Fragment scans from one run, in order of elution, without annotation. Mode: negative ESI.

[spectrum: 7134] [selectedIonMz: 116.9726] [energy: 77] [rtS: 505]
99.926 | 100
48.098 | 61
101.213 | 60
40.854 | 57
73.030 | 54
82.789 | 54
57.721 | 53
66.478 | 51
$$$$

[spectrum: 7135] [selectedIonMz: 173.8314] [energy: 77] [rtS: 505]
94.073 | 100
173.832 | 94
94.018 | 71
143.145 | 69
$$$$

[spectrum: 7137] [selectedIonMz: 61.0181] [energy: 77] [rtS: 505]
61.018 | 100
$$$$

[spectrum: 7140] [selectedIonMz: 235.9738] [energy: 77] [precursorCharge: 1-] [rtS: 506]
59.014 | 100
100.109 | 8
231.931 | 7
72.016 | 7
$$$$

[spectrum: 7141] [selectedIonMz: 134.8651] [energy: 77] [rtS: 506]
134.866 | 100
99.926 | 4
55.492 | 3
53.494 | 3
127.530 | 3
$$$$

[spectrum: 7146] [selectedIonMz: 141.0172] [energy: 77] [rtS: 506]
59.014 | 100
$$$$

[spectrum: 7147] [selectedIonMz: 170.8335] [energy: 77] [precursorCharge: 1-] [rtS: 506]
170.834 | 100
90.223 | 5
145.251 | 5
41.574 | 4
120.305 | 4
$$$$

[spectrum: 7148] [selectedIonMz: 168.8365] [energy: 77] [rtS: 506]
168.837 | 100
48.072 | 7
121.071 | 6
82.003 | 6
47.042 | 6
61.969 | 5
$$$$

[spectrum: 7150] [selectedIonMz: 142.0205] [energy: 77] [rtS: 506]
60.017 | 100
59.014 | 86
100.873 | 21
119.889 | 16
112.915 | 16
$$$$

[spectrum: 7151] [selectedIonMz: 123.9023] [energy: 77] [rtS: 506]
123.902 | 100
44.439 | 8
75.914 | 7
41.619 | 7
85.460 | 6
51.470 | 6
$$$$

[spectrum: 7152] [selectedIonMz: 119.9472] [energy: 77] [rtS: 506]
61.988 | 100
55.266 | 9
81.821 | 8
106.490 | 8
46.542 | 7
63.724 | 7
99.218 | 7
54.495 | 6
$$$$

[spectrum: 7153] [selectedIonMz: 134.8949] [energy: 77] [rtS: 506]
134.895 | 100
99.926 | 16
41.332 | 8
90.448 | 7
$$$$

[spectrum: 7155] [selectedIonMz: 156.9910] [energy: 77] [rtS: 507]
59.014 | 100
$$$$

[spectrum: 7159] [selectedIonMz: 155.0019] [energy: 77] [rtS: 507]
40.254 | 100
57.821 | 99
131.584 | 98
82.245 | 97
94.429 | 96
49.865 | 94
67.245 | 92
66.914 | 92
57.003 | 89
$$$$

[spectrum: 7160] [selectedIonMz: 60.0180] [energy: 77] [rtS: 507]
60.017 | 100
$$$$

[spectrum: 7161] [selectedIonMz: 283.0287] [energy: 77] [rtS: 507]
59.014 | 100
201.025 | 33
127.009 | 22
$$$$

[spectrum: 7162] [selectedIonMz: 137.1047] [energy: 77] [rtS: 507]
137.105 | 100
84.242 | 24
70.302 | 18
47.255 | 17
60.839 | 17
54.542 | 16
$$$$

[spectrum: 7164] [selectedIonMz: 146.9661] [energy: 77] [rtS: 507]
61.988 | 100
$$$$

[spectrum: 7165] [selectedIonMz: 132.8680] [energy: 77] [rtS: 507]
132.868 | 100
70.030 | 4
57.895 | 3
49.903 | 3
71.018 | 3
$$$$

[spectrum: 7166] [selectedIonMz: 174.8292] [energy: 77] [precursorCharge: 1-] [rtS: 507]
174.829 | 100
170.970 | 12
127.926 | 12
69.985 | 11
$$$$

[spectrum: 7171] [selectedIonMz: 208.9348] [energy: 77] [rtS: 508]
82.076 | 100
115.943 | 97
52.515 | 93
109.897 | 87
79.456 | 83
86.548 | 82
59.351 | 78
52.387 | 75
82.593 | 74
$$$$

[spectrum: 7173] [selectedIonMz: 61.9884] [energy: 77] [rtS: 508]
61.988 | 100
45.994 | 7
$$$$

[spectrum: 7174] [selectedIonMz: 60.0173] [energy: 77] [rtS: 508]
60.017 | 100
$$$$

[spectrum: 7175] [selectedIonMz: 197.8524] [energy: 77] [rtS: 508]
61.988 | 100
95.390 | 11
$$$$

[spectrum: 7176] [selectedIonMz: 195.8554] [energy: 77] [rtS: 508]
61.988 | 100
74.963 | 14
47.913 | 12
74.422 | 12
51.092 | 12
45.543 | 12
134.816 | 11
84.665 | 11
$$$$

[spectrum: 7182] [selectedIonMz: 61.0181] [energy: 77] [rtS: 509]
61.018 | 100
$$$$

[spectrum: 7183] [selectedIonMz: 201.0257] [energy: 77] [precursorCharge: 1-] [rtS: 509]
59.014 | 100
157.036 | 7
201.025 | 4
$$$$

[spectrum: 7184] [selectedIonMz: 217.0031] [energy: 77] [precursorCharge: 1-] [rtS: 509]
59.014 | 100
174.993 | 33
217.003 | 11
$$$$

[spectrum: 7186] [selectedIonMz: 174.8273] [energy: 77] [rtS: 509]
174.829 | 100
94.591 | 13
64.864 | 12
83.398 | 11
$$$$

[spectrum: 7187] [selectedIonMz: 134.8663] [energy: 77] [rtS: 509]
134.866 | 100
99.926 | 7
80.012 | 3
$$$$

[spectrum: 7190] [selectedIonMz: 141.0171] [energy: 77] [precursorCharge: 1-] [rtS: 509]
59.014 | 100
$$$$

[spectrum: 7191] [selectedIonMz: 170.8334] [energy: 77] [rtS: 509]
170.834 | 100
124.988 | 5
79.893 | 4
81.031 | 4
49.048 | 4
120.132 | 4
$$$$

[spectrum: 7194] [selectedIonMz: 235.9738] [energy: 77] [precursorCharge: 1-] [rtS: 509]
59.014 | 100
50.718 | 10
57.665 | 9
90.767 | 9
87.731 | 9
$$$$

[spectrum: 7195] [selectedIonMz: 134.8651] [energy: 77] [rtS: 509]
134.866 | 100
99.926 | 8
127.350 | 3
44.638 | 3
50.350 | 3
51.618 | 3
$$$$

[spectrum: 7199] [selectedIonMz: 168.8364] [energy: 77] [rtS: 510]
168.836 | 100
95.445 | 5
120.078 | 5
114.356 | 4
76.772 | 4
42.866 | 4
91.888 | 4
51.871 | 4
$$$$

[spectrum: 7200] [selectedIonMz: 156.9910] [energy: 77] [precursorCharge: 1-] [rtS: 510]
59.014 | 100
$$$$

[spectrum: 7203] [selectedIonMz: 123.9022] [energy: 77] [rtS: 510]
123.903 | 100
99.204 | 11
94.385 | 9
87.989 | 9
55.118 | 9
116.272 | 9
61.663 | 9
$$$$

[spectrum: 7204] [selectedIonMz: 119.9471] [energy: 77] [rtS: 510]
61.989 | 100
98.398 | 8
67.472 | 7
42.085 | 6
49.706 | 6
$$$$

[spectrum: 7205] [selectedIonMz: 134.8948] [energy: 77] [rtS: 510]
134.895 | 100
99.926 | 14
$$$$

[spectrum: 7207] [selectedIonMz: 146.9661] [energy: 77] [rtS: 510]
61.988 | 100
$$$$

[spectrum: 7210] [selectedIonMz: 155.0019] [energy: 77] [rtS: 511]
89.042 | 100
110.092 | 94
142.124 | 84
$$$$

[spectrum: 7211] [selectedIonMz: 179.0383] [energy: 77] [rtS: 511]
85.053 | 100
98.033 | 95
85.080 | 84
51.061 | 81
$$$$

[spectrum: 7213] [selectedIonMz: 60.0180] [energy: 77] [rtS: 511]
60.017 | 100
$$$$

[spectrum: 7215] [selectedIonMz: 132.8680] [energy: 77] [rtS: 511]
132.868 | 100
114.101 | 3
41.895 | 2
43.459 | 2
66.864 | 2
78.244 | 2
52.472 | 2
$$$$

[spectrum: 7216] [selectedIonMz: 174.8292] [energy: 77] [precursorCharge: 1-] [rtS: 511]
174.828 | 100
86.542 | 13
141.033 | 12
44.619 | 11
120.224 | 11
154.199 | 11
59.447 | 10
79.664 | 10
$$$$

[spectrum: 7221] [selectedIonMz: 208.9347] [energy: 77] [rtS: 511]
114.123 | 100
170.974 | 96
73.924 | 94
$$$$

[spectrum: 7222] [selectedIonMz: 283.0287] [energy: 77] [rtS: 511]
59.014 | 100
201.026 | 73
70.524 | 53
73.536 | 47
67.870 | 45
72.637 | 43
235.405 | 43
$$$$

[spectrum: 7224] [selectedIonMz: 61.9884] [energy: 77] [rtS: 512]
61.988 | 100
45.994 | 7
$$$$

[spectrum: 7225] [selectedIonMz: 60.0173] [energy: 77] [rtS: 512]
60.017 | 100
$$$$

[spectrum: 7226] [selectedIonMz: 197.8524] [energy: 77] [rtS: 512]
61.988 | 100
81.311 | 10
75.603 | 9
66.866 | 9
92.434 | 9
110.283 | 9
$$$$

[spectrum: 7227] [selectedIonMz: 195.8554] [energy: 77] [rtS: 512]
61.988 | 100
69.780 | 11
137.926 | 10
48.179 | 10
46.534 | 10
44.556 | 9
$$$$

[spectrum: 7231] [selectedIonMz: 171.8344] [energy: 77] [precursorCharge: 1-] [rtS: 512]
171.833 | 100
40.431 | 66
95.241 | 65
82.993 | 61
44.321 | 59
57.541 | 57
$$$$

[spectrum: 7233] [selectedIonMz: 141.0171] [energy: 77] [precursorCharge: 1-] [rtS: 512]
59.014 | 100
$$$$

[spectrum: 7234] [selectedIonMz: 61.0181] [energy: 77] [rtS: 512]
61.018 | 100
43.016 | 1
$$$$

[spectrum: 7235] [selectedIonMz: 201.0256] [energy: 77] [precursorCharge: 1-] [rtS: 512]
59.014 | 100
157.036 | 5
$$$$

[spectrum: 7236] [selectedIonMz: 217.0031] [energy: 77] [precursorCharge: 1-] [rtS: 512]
59.014 | 100
174.993 | 27
217.003 | 8
$$$$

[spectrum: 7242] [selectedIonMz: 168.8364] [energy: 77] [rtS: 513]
168.836 | 100
116.725 | 5
162.326 | 5
60.173 | 5
54.380 | 4
75.407 | 4
$$$$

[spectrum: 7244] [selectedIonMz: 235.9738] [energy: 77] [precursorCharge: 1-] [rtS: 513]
59.014 | 100
81.729 | 9
64.718 | 8
205.835 | 8
70.315 | 8
80.906 | 7
$$$$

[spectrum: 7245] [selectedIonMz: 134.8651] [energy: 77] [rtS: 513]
134.866 | 100
99.926 | 8
73.992 | 3
41.041 | 3
$$$$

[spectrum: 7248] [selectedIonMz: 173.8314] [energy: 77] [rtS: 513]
142.040 | 100
173.831 | 96
117.053 | 91
155.950 | 89
60.068 | 85
159.105 | 83
$$$$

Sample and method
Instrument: Thermo Orbitrap Exploris 240
This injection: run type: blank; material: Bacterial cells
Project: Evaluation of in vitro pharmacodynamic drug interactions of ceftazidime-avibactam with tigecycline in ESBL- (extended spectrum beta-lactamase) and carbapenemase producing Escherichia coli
